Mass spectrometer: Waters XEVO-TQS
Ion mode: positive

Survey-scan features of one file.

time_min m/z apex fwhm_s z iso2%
2.42 287.715 3.4e7 7 - -
2.44 288.035 4.7e7 11 - -
2.44 288.099 4.3e7 13 - -
2.46 240.287 3.2e7 11 - -
2.55 694.340 3.2e7 9 - -
2.55 834.191 3.1e7 7 - -
2.59 327.142 3.5e7 23 - -
2.65 686.403 3.0e7 10 - -
2.65 686.467 2.9e7 8 - -
2.68 239.903 3.4e7 19 - -
2.70 709.061 3.3e7 13 - -
2.80 760.329 3.8e7 75 - -
2.84 239.839 3.4e7 32 - -
2.88 760.585 3.6e7 18 - -
2.89 759.817 5.9e7 107 - -
2.89 759.881 5.9e7 106 - -
2.89 759.753 5.6e7 109 - -
2.89 759.945 5.6e7 107 - -
2.89 760.073 5.1e7 99 - -
2.91 228.254 6.0e7 18 - -
2.91 759.049 5.9e7 110 - -
2.93 228.126 6.7e7 21 - -
2.93 227.998 6.3e7 22 - -
2.93 228.062 6.3e7 19 - -
2.93 228.190 6.1e7 18 - -
2.93 227.806 6.1e7 18 - -
2.93 227.870 6.0e7 19 - -
2.93 227.678 5.7e7 16 - -
2.95 227.934 6.2e7 21 - -
2.95 227.614 5.1e7 16 - -
2.97 227.742 5.7e7 18 - -
2.97 760.009 5.4e7 96 - -
2.97 760.137 4.9e7 90 - -
2.97 334.567 4.6e7 47 - -
2.97 760.201 4.5e7 90 - -
2.97 760.265 4.3e7 86 - -
2.97 227.550 4.0e7 10 - -
2.99 759.689 5.8e7 109 - -
2.99 686.211 4.9e7 106 - -
2.99 228.318 4.8e7 16 - -
3.03 487.539 4.1e7 8 - -
3.05 759.177 5.4e7 109 - -
3.07 612.349 4.2e7 14 - -
3.07 833.487 3.9e7 5 - -
3.08 459.569 5.3e7 86 - -
3.10 536.311 3.9e7 7 - -
3.12 831.567 5.9e7 110 - -
3.12 487.411 5.4e7 89 - -
3.12 513.589 5.2e7 73 - -
3.14 359.465 6.2e7 64 - -
3.14 831.503 5.8e7 109 - -
3.14 832.399 4.8e7 101 - -
3.16 487.283 5.7e7 293 - -
3.16 609.213 5.7e7 73 - -
3.16 831.311 4.9e7 95 - -
3.18 535.671 6.4e7 47 - -
3.18 683.203 5.0e7 109 - -
3.20 536.247 4.7e7 30 - -
3.24 612.093 6.2e7 97 - -
3.26 751.816 1.3e8 27 - -
3.26 535.799 6.7e7 47 - -
3.26 612.157 5.7e7 68 - -
3.26 612.285 5.1e7 38 - -
3.27 751.624 1.3e8 26 - -
3.27 751.880 1.3e8 26 - -
3.27 535.927 6.6e7 48 - -
3.27 535.991 6.4e7 47 - -
3.27 536.055 6.0e7 42 - -
3.27 536.183 5.2e7 32 - -
3.27 240.223 5.0e7 65 - -
3.29 535.543 6.4e7 40 - -
3.29 536.119 5.7e7 35 - -
3.29 487.347 5.5e7 284 - -
3.29 513.589 5.2e7 10 - -
3.29 239.839 4.8e7 25 - -
3.29 240.095 4.7e7 66 - -
3.29 239.967 4.7e7 67 - -
3.29 239.903 4.4e7 25 - -
3.31 752.136 1.3e8 25 - -
3.31 752.072 1.3e8 25 - -
3.31 751.752 1.3e8 27 - -
3.31 751.432 1.3e8 25 - -
3.31 751.496 1.3e8 25 - -
3.31 751.560 1.3e8 26 - -
3.31 751.688 1.3e8 26 - -
3.31 751.944 1.3e8 26 - -
3.31 752.008 1.3e8 25 - -
3.31 487.475 4.9e7 13 - -
3.31 686.275 4.3e7 107 - -
3.33 751.368 1.3e8 24 - -
3.33 240.031 5.1e7 34 - -
3.33 240.159 5.1e7 66 - -
3.35 752.200 1.3e8 22 - -
3.35 135.959 1.0e8 13 - -
3.35 135.703 1.0e8 14 - -
3.35 135.639 9.6e7 13 - -
3.35 535.735 6.8e7 43 - -
3.35 535.863 6.7e7 47 - -
3.35 535.479 5.8e7 39 - -
3.37 752.264 1.3e8 22 - -
3.37 752.328 1.3e8 19 - -
3.37 751.304 1.3e8 23 - -
3.37 827.790 1.2e8 14 - -
3.37 827.662 1.2e8 13 - -
3.37 136.087 1.2e8 13 - -
3.37 827.726 1.2e8 14 - -
3.37 827.854 1.2e8 14 - -
3.37 827.534 1.1e8 14 - -
3.37 827.918 1.1e8 14 - -
3.37 827.598 1.1e8 14 - -
3.37 136.151 1.1e8 14 - -
3.37 827.470 1.1e8 14 - -
3.37 135.767 1.1e8 13 - -
3.37 136.023 1.1e8 11 - -
3.37 135.831 1.1e8 15 - -
3.37 827.982 1.0e8 14 - -
3.37 135.895 1.0e8 13 - -
3.37 827.342 1.0e8 13 - -
3.37 827.406 9.6e7 14 - -
3.37 828.046 9.5e7 14 - -
3.37 828.110 8.9e7 14 - -
3.37 827.278 8.9e7 14 - -
3.37 135.575 8.8e7 14 - -
3.37 136.215 8.8e7 14 - -
3.37 828.174 8.1e7 14 - -
3.37 828.238 8.0e7 13 - -
3.37 828.302 7.6e7 13 - -
3.37 135.511 7.6e7 9 - -
3.37 828.366 7.3e7 10 - -
3.37 828.622 7.0e7 7 - -
3.37 828.750 6.8e7 8 - -
3.37 828.430 6.7e7 8 - -
3.37 828.686 6.7e7 7 - -
3.37 827.214 6.7e7 7 - -
3.37 136.279 6.6e7 5 - -
3.37 828.558 6.2e7 9 - -
3.37 828.494 6.2e7 7 - -
3.37 828.814 5.9e7 6 - -
3.37 485.619 5.5e7 285 - -
3.39 535.415 5.6e7 37 - -
3.39 612.221 5.3e7 51 - -
3.41 752.392 1.3e8 18 - -
3.41 752.456 1.3e8 18 - -
3.41 752.520 1.3e8 18 - -
3.41 752.584 1.3e8 18 - -
3.41 752.648 1.3e8 17 - -
3.41 751.240 1.3e8 19 - -
3.41 752.712 1.3e8 17 - -
3.41 752.968 1.3e8 16 - -
3.41 752.840 1.3e8 16 - -
3.41 752.776 1.3e8 18 - -
3.41 535.607 6.5e7 49 - -
3.43 753.096 1.3e8 13 - -
3.43 753.032 1.3e8 15 - -
3.43 752.904 1.3e8 16 - -
3.43 305.508 5.9e7 65 - -
3.43 515.637 5.5e7 91 - -
3.45 753.224 1.3e8 9 - -
3.45 753.288 1.3e8 9 - -
3.45 751.176 1.3e8 11 - -
3.45 753.160 1.3e8 11 - -
3.45 753.352 1.3e8 7 - -
3.45 751.112 1.3e8 6 - -
3.45 753.544 1.1e8 6 - -
3.45 753.608 1.1e8 6 - -
3.45 753.736 1.0e8 6 - -
3.45 753.864 1.0e8 5 - -
3.45 753.800 9.5e7 5 - -
3.48 381.163 1.3e8 5 - -
3.48 381.034 1.3e8 5 - -
3.48 380.971 1.3e8 5 - -
3.48 380.906 1.3e8 5 - -
3.48 380.842 1.3e8 5 - -
3.48 194.268 1.3e8 5 - -
3.48 194.204 1.3e8 5 - -
3.48 194.140 1.3e8 5 - -
3.48 193.499 1.3e8 5 - -
3.48 193.564 1.3e8 5 - -
3.48 193.628 1.3e8 5 - -
3.48 193.691 1.3e8 5 - -
3.48 193.755 1.3e8 5 - -
3.48 193.820 1.3e8 5 - -
3.48 193.884 1.3e8 5 - -
3.48 193.948 1.3e8 5 - -
3.48 194.012 1.3e8 5 - -
3.48 194.076 1.3e8 5 - -
3.52 714.821 1.3e8 35 - -
3.52 714.757 1.3e8 33 - -
3.52 714.693 1.3e8 34 - -
3.52 714.885 1.3e8 34 - -
3.52 714.949 1.3e8 31 - -
3.52 714.501 1.3e8 32 - -
3.52 714.565 1.3e8 35 - -
3.52 714.629 1.3e8 35 - -
3.54 715.013 1.3e8 30 - -
3.54 714.373 1.3e8 31 - -
3.54 714.437 1.3e8 31 - -
3.56 715.077 1.3e8 30 - -
3.56 715.141 1.3e8 27 - -
3.56 715.205 1.3e8 25 - -
3.56 714.309 1.3e8 30 - -
3.56 714.245 1.3e8 27 - -
3.56 715.333 1.3e8 23 - -
3.56 715.525 1.2e8 20 - -
3.56 715.717 1.1e8 23 - -
3.56 715.845 1.1e8 20 - -
3.56 715.909 1.1e8 19 - -
3.56 716.101 7.7e7 23 - -
3.56 716.229 6.1e7 16 - -
3.56 716.293 5.0e7 6 - -
3.58 202.076 1.3e8 7 - -
3.58 715.269 1.3e8 24 - -
3.58 202.012 1.3e8 7 - -
3.58 201.948 1.3e8 7 - -
3.58 202.140 1.3e8 7 - -
3.58 202.204 1.3e8 7 - -
3.58 201.884 1.3e8 7 - -
3.58 715.397 1.2e8 23 - -
3.58 715.653 1.2e8 22 - -
3.58 714.181 1.2e8 22 - -
3.58 715.461 1.2e8 22 - -
3.58 201.820 1.2e8 7 - -
3.58 715.781 1.2e8 19 - -
3.58 202.268 1.2e8 7 - -
3.58 715.589 1.2e8 24 - -
3.58 201.756 1.2e8 7 - -
3.58 201.692 1.1e8 5 - -
3.58 202.332 1.1e8 5 - -
3.58 715.973 1.0e8 22 - -
3.58 716.037 9.6e7 19 - -
3.58 201.628 9.6e7 5 - -
3.58 201.564 8.4e7 5 - -
3.58 202.396 7.6e7 5 - -
3.58 716.165 6.9e7 22 - -
3.58 714.117 6.8e7 20 - -
3.66 733.255 6.7e7 191 - -
3.66 733.319 5.3e7 16 - -
3.66 729.990 4.8e7 14 - -
3.66 733.383 4.5e7 6 - -
3.71 683.203 4.4e7 202 - -
3.73 752.072 6.0e7 17 - -
3.73 751.304 6.0e7 23 - -
3.73 752.136 5.4e7 18 - -
3.73 752.200 4.9e7 11 - -
3.73 751.240 4.4e7 15 - -
3.73 752.264 4.4e7 10 - -
3.73 752.328 4.1e7 7 - -
3.75 833.615 4.2e7 195 - -
3.75 833.423 4.1e7 188 - -
3.75 833.167 4.0e7 184 - -
3.75 487.475 3.7e7 10 - -
3.79 833.039 3.9e7 188 - -
3.81 833.487 3.9e7 188 - -
3.83 833.231 4.2e7 190 - -
3.84 833.359 3.9e7 187 - -
3.84 760.201 3.8e7 186 - -
3.84 760.265 3.5e7 176 - -
3.86 712.133 5.2e7 190 - -
3.86 694.212 4.8e7 175 - -
3.86 712.197 4.8e7 180 - -
3.86 327.078 4.0e7 179 - -
3.86 694.276 4.0e7 170 - -
3.86 327.142 3.9e7 54 - -
3.88 326.822 4.2e7 180 - -
3.88 326.694 4.1e7 187 - -
3.88 326.566 4.0e7 178 - -
3.88 833.103 3.9e7 188 - -
3.90 833.807 4.2e7 196 - -
3.90 833.935 3.8e7 177 - -
3.92 327.014 4.2e7 183 - -
3.92 833.871 4.0e7 187 - -
3.92 712.261 3.9e7 171 - -
3.94 694.148 6.0e7 192 - -
3.94 326.502 4.4e7 188 - -
3.94 326.886 4.2e7 186 - -
3.94 326.438 4.2e7 187 - -
3.94 833.743 4.0e7 194 - -
3.96 686.211 4.5e7 191 - -
3.96 326.950 4.3e7 186 - -
3.96 326.758 4.3e7 179 - -
3.96 326.630 4.2e7 177 - -
3.96 686.339 3.6e7 175 - -
3.98 757.193 3.5e7 14 - -
4.02 515.637 4.7e7 192 - -
4.02 513.589 4.3e7 14 - -
4.02 833.679 3.9e7 187 - -
4.02 240.159 3.7e7 58 - -
4.03 833.295 4.3e7 187 - -
4.07 833.551 4.2e7 184 - -
4.09 832.975 4.0e7 186 - -
4.15 240.287 3.2e7 11 - -
4.21 326.310 3.1e7 22 - -
4.34 733.127 8.9e7 196 - -
4.34 239.903 3.0e7 7 - -
4.38 240.287 3.4e7 19 - -
4.40 686.403 3.3e7 15 - -
4.42 750.664 3.0e7 8 - -
4.43 757.193 3.3e7 9 - -
4.47 733.639 4.7e7 159 - -
4.47 833.999 3.4e7 160 - -
4.47 834.127 2.8e7 11 - -
4.49 535.863 2.9e7 11 - -
4.51 733.767 4.3e7 153 - -
4.53 760.329 2.9e7 10 - -
4.62 535.799 3.1e7 13 - -
4.64 733.959 3.1e7 8 - -
4.66 733.511 4.6e7 154 - -
4.68 239.903 3.0e7 10 - -
4.68 515.701 2.9e7 26 - -
4.74 535.991 2.8e7 13 - -
4.78 709.061 3.7e7 41 - -
4.78 714.693 2.9e7 7 - -
4.78 535.927 2.8e7 13 - -
4.82 104.020 1.3e8 14 - -
4.82 104.084 1.3e8 14 - -
4.82 104.148 1.2e8 14 - -
4.82 104.212 1.2e8 14 - -
4.82 103.956 1.2e8 14 - -
4.82 103.892 1.1e8 14 - -
4.82 103.828 1.1e8 14 - -
4.82 103.764 1.1e8 14 - -
4.82 104.276 1.0e8 14 - -
4.82 103.636 8.7e7 14 - -
4.82 103.572 7.6e7 14 - -
4.82 104.340 6.5e7 13 - -
4.82 103.508 4.5e7 9 - -
4.83 103.700 1.0e8 13 - -
4.85 686.403 3.0e7 24 - -
4.87 757.193 3.1e7 26 - -
4.95 760.073 4.3e7 192 - -
4.95 834.063 3.2e7 37 - -
4.95 760.329 3.1e7 9 - -
4.95 326.310 3.0e7 26 - -
5.04 240.287 3.3e7 104 - -
5.10 459.633 3.3e7 7 - -
5.10 714.629 3.2e7 17 - -
5.12 535.671 2.8e7 15 - -
5.16 686.787 2.7e7 8 - -
5.18 733.895 4.0e7 147 - -
5.18 733.959 3.6e7 21 - -
5.20 686.531 2.9e7 42 - -
5.23 709.061 3.5e7 51 - -
5.25 733.191 7.7e7 195 - -
5.25 733.383 5.2e7 161 - -
5.25 487.475 3.9e7 166 - -
5.25 535.799 3.1e7 10 - -
5.27 729.990 5.5e7 165 - -
5.29 535.927 2.8e7 10 - -
5.31 327.142 3.4e7 104 - -
5.35 834.063 3.1e7 15 - -
5.35 686.659 2.6e7 7 - -
5.41 535.863 3.0e7 31 - -
5.41 515.701 3.0e7 11 - -
5.41 714.629 2.7e7 16 - -
5.41 714.693 2.6e7 7 - -
5.42 714.821 2.8e7 47 - -
5.46 487.539 3.3e7 134 - -
5.48 459.633 3.1e7 18 - -
5.50 733.831 3.9e7 151 - -
5.50 535.671 2.7e7 22 - -
5.52 733.959 3.3e7 46 - -
5.54 714.757 2.9e7 11 - -
5.56 535.799 3.1e7 16 - -
5.56 694.340 2.9e7 6 - -
5.65 757.193 3.2e7 61 - -
5.71 760.329 3.0e7 54 - -
5.71 686.467 3.0e7 23 - -
5.71 760.393 2.9e7 17 - -
5.73 734.023 2.9e7 7 - -
5.75 515.701 3.2e7 62 - -
5.77 535.735 3.0e7 24 - -
5.79 686.403 3.1e7 50 - -
5.79 535.927 3.0e7 17 - -
5.81 834.127 2.9e7 17 - -
5.81 694.340 2.8e7 11 - -
5.86 733.575 4.3e7 157 - -
5.86 513.589 4.0e7 149 - -
5.86 240.351 2.9e7 34 - -
5.88 686.531 3.1e7 6 - -
5.90 686.595 2.7e7 9 - -
5.92 834.255 2.7e7 8 - -
5.98 734.023 2.9e7 14 - -
6.01 535.927 2.8e7 15 - -
6.03 609.213 3.6e7 163 - -
6.03 714.821 2.7e7 11 - -
6.05 760.649 2.7e7 8 - -
6.07 535.671 2.9e7 18 - -
6.11 834.063 3.4e7 57 - -
6.11 327.206 3.0e7 19 - -
6.13 686.659 2.8e7 6 - -
6.13 760.393 2.8e7 14 - -
6.13 686.851 2.7e7 8 - -
6.15 714.757 3.0e7 13 - -
6.17 612.221 3.2e7 115 - -
6.17 834.127 3.0e7 18 - -
6.24 694.340 3.0e7 14 - -
6.24 535.863 2.9e7 25 - -
6.30 612.285 2.7e7 9 - -
6.32 326.310 3.1e7 41 - -
6.36 733.703 4.4e7 152 - -
